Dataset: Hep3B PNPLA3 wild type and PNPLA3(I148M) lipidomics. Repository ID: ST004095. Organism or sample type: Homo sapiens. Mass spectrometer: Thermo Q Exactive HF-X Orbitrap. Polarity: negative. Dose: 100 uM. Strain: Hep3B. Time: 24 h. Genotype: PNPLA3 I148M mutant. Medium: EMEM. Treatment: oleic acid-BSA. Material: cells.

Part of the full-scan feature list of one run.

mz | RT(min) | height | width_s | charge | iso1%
598.855 | 25.05 | 7.6e4 | 4 | - | -
439.888 | 25.05 | 7.0e4 | 7 | - | -
303.914 | 25.05 | 6.8e4 | 10 | - | -
404.930 | 25.05 | 6.5e4 | 6 | - | -
274.088 | 25.05 | 6.3e4 | 10 | - | -
336.942 | 25.05 | 6.3e4 | 6 | - | -
348.896 | 25.05 | 6.1e4 | 4 | - | -
560.886 | 25.05 | 5.4e4 | 6 | - | -
620.846 | 25.05 | 4.9e4 | 4 | - | -
254.917 | 25.05 | 4.7e4 | 5 | - | -
666.843 | 25.05 | 4.6e4 | 5 | - | -
552.859 | 25.05 | 4.5e4 | 4 | - | -
734.831 | 25.05 | 4.4e4 | 5 | - | -
576.864 | 25.05 | 4.4e4 | 9 | - | -
464.879 | 25.05 | 4.4e4 | 5 | - | -
556.880 | 25.05 | 4.4e4 | 6 | - | -
484.871 | 25.05 | 4.4e4 | 4 | - | -
362.876 | 25.06 | 1.0e5 | 10 | 1 | 29
328.904 | 25.06 | 9.7e4 | 5 | - | -
356.924 | 25.06 | 9.3e4 | 7 | - | -
260.916 | 25.06 | 9.2e4 | 6 | - | -
326.905 | 25.06 | 8.9e4 | 5 | - | -
424.911 | 25.06 | 8.3e4 | 6 | - | -
492.899 | 25.06 | 8.1e4 | 6 | - | -
396.891 | 25.06 | 7.6e4 | 6 | - | -
262.912 | 25.06 | 4.9e4 | 6 | - | -
268.954 | 25.06 | 4.7e4 | 5 | - | -
214.387 | 25.06 | 4.3e4 | 5 | - | -
330.899 | 25.06 | 4.2e4 | 5 | - | -
257.919 | 25.06 | 4.0e4 | 5 | - | -
258.918 | 25.06 | 4.0e4 | 6 | - | -
288.937 | 25.08 | 2.5e5 | 10 | 1 | 13
272.959 | 25.08 | 9.8e4 | 5 | - | -
245.984 | 25.08 | 4.6e4 | 20 | - | -
340.946 | 25.08 | 4.2e4 | 5 | - | -
539.788 | 25.11 | 1.1e5 | 4 | - | -
352.854 | 25.13 | 1.6e5 | 4 | - | -
225.897 | 25.13 | 1.5e5 | 6 | - | -
348.859 | 25.13 | 9.5e4 | 5 | - | -
804.577 | 25.13 | 9.3e4 | 5 | 1 | 45
469.781 | 25.13 | 5.7e4 | 3 | - | -
239.949 | 25.13 | 5.7e4 | 4 | - | -
511.792 | 25.13 | 4.5e4 | 4 | - | -
222.878 | 25.14 | 3.2e5 | 19 | - | -
220.877 | 25.14 | 2.3e5 | 17 | - | -
219.878 | 25.14 | 2.1e5 | 17 | - | -
218.878 | 25.14 | 1.4e5 | 18 | - | -
224.880 | 25.14 | 1.4e5 | 16 | - | -
221.879 | 25.14 | 1.3e5 | 19 | - | -
390.871 | 25.14 | 5.2e4 | 18 | - | -
830.593 | 25.14 | 4.5e4 | 6 | - | -
788.546 | 25.14 | 4.2e4 | 17 | - | -
216.879 | 25.16 | 1.8e5 | 19 | - | -
440.889 | 25.16 | 6.1e4 | 34 | - | -
215.868 | 25.16 | 4.2e4 | 5 | - | -
210.884 | 25.17 | 3.2e5 | 9 | 1 | 2
203.060 | 25.17 | 2.0e5 | 19 | 1 | 7
372.902 | 25.17 | 1.1e5 | 21 | - | -
232.764 | 25.17 | 9.3e4 | 7 | - | -
217.112 | 25.17 | 5.9e4 | 17 | - | -
256.874 | 25.17 | 5.2e4 | 9 | - | -
214.879 | 25.17 | 4.7e4 | 7 | - | -
210.897 | 25.17 | 4.1e4 | 7 | - | -
234.761 | 25.19 | 6.2e4 | 7 | - | -
230.766 | 25.19 | 4.7e4 | 7 | - | -
502.860 | 25.21 | 5.3e4 | 20 | - | -
570.847 | 25.21 | 4.9e4 | 21 | - | -
434.872 | 25.23 | 7.0e4 | 15 | 1 | 12
322.887 | 25.24 | 7.3e4 | 15 | - | -
805.580 | 25.33 | 4.0e4 | 4 | - | -
242.994 | 25.36 | 8.2e4 | 78 | - | -
228.906 | 25.61 | 6.8e4 | 68 | - | -
776.546 | 25.67 | 4.7e4 | 3 | 1 | 49
